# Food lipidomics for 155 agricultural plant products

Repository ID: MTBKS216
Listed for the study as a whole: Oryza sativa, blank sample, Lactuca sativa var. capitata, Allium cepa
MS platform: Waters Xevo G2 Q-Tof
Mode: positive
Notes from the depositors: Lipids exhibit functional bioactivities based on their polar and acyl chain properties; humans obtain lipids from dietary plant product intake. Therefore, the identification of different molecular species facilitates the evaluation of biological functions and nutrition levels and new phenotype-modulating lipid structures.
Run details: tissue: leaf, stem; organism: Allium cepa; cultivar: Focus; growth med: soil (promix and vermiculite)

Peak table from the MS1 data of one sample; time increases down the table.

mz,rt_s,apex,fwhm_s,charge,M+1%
775.7752,588,4.3e2,1,-,-
198.1599,588,3.7e2,2,-,-
397.3792,588,3.0e2,2,-,-
970.8696,589,5.0e2,2,-,-
188.9586,589,8.1e2,12,-,-
974.8743,589,4.2e2,2,-,-
190.9577,589,1.2e3,2,-,-
934.8796,589,5.8e2,2,-,-
893.5398,589,5.8e2,6,-,-
537.4372,589,4.3e2,2,-,-
621.6528,589,6.6e2,3,-,-
793.8340,589,5.0e2,2,-,-
792.8142,589,5.0e2,4,-,-
638.6788,590,1.3e3,3,1,46
970.8865,590,7.1e2,2,1,98
871.5509,590,5.6e2,2,-,-
695.4524,590,4.7e2,4,-,-
167.0366,590,3.4e2,3,-,-
147.9342,590,1.0e3,3,-,-
1021.8912,590,8.3e2,3,-,-
758.5688,590,5.4e2,8,-,-
209.0816,590,3.0e2,4,-,-
973.8953,590,5.4e2,2,-,-
129.1025,590,4.4e2,12,-,-
241.2032,590,3.4e2,1,-,-
1222.0668,590,3.4e2,2,-,-
1221.0406,590,2.9e2,2,-,-
871.5887,591,8.2e2,2,-,-
910.8359,591,4.5e2,3,1,80
118.0841,591,4.2e2,3,-,-
715.5077,591,6.4e2,1,-,-
398.3873,591,5.2e2,2,-,-
688.4914,591,4.9e2,3,-,-
392.2920,591,4.3e2,6,-,-
935.8794,591,2.5e2,2,-,-
392.2808,591,4.5e2,2,-,-
714.5185,591,6.1e2,1,-,-
973.8734,591,3.8e2,2,-,-
190.9536,591,3.6e2,2,-,-
371.3116,591,3.5e2,2,-,-
